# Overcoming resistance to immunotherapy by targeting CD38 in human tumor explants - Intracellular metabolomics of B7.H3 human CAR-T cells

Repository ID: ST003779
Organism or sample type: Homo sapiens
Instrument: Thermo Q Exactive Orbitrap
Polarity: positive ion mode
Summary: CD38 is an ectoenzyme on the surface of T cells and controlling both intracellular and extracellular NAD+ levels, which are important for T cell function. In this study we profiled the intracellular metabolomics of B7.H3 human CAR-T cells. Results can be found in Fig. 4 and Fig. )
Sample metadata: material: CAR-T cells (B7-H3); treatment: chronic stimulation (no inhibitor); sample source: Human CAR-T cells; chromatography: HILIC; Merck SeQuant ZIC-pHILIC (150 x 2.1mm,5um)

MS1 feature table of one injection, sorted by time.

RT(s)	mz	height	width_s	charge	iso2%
453	150.103	1.0e6	15	-	-
453	287.135	8.5e5	30	-	-
453	269.074	8.4e5	15	-	-
453	152.048	7.8e5	183	-	-
453	167.105	7.1e5	10	-	-
453	289.073	5.6e5	21	-	-
453	206.090	4.6e5	17	-	-
453	121.076	3.8e5	19	-	-
453	334.070	2.8e5	9	-	-
453	308.088	2.8e5	35	-	-
453	786.163	2.6e5	22	-	-
453	399.085	2.5e5	7	-	-
454	123.079	1.2e6	16	-	-
454	322.103	9.0e5	17	1	-
454	150.076	6.4e5	8	-	-
454	246.061	4.2e5	15	-	-
454	208.113	2.9e5	12	-	-
454	248.090	2.6e5	15	-	-
455	285.058	2.2e6	23	1	-
455	114.092	1.8e6	20	-	-
455	147.044	9.5e5	15	-	-
455	140.082	7.0e5	9	-	-
455	153.090	5.1e5	12	-	-
455	129.092	5.0e5	15	-	-
455	236.073	4.7e5	10	-	-
455	154.061	4.0e5	13	-	-
455	366.053	3.9e5	25	-	-
455	301.053	3.0e5	22	-	-
455	389.032	2.8e5	19	-	-
455	448.178	2.6e5	9	-	-
455	113.023	2.5e5	23	-	-
456	256.115	6.3e5	16	-	-
456	256.119	5.7e5	12	-	-
456	444.151	5.3e5	12	-	-
456	101.069	4.2e5	15	-	-
456	256.063	3.8e5	13	-	-
456	307.040	2.8e5	17	-	-
456	248.151	2.6e5	41	-	-
456	145.087	2.4e5	10	-	-
457	124.087	1.9e6	10	-	-
457	169.061	1.5e6	20	-	-
457	148.087	1.4e6	16	-	-
457	119.049	1.1e6	13	-	-
457	144.096	1.1e6	14	-	-
457	146.981	9.4e5	42	-	-
457	256.203	6.9e5	12	-	-
457	118.065	6.5e5	23	-	-
457	233.135	5.2e5	14	-	-
457	366.140	5.0e5	20	-	-
457	575.130	3.4e5	15	-	-
457	168.113	3.2e5	24	-	-
457	155.071	2.9e5	12	-	-
457	98.078	2.3e5	10	-	-
459	229.155	1.6e6	12	-	-
459	168.069	9.5e5	79	-	-
459	230.066	6.0e5	21	-	-
459	194.113	4.9e5	13	-	-
459	142.134	4.2e5	67	-	-
459	197.045	3.9e5	22	-	-
459	86.097	2.3e5	82	-	-
459	193.097	2.3e5	32	-	-
460	123.044	2.2e6	13	-	-
460	454.178	2.0e6	12	1	-
460	367.050	1.2e6	23	1	-
460	246.069	9.6e5	22	-	-
460	150.076	8.9e5	14	-	-
460	128.071	7.0e5	13	-	-
460	172.116	6.7e5	213	-	-
460	227.055	5.6e5	22	-	-
460	192.118	5.2e5	10	-	-
460	192.100	4.5e5	10	-	-
460	319.064	3.8e5	24	-	-
460	261.061	3.5e5	23	-	-
460	138.103	2.4e5	21	-	-
460	209.045	2.3e5	14	-	-
460	215.111	2.3e5	10	-	-
461	344.134	1.1e6	19	-	-
461	146.081	9.7e5	20	-	-
461	326.124	2.5e5	23	-	-
461	295.140	2.3e5	58	-	-
463	303.082	1.2e6	19	-	-
463	153.066	1.0e6	15	-	-
463	172.060	6.3e5	25	-	-
464	156.085	2.3e5	25	-	-
466	301.032	2.7e5	22	-	-
466	212.085	2.5e5	12	-	-
466	342.130	2.3e5	46	-	-
466	195.061	2.3e5	39	-	-
467	299.085	4.3e5	19	-	-
468	137.071	1.9e6	30	-	-
468	162.105	1.9e6	6	-	-
468	201.051	1.5e6	17	1	-
468	162.102	7.4e5	8	-	-
468	200.103	6.5e5	27	-	-
468	162.057	4.6e5	6	-	-
468	338.146	4.4e5	34	-	-
468	294.082	3.1e5	20	-	-
468	404.148	3.0e5	19	-	-
468	162.100	2.9e5	13	-	-
468	341.098	2.8e5	35	-	-
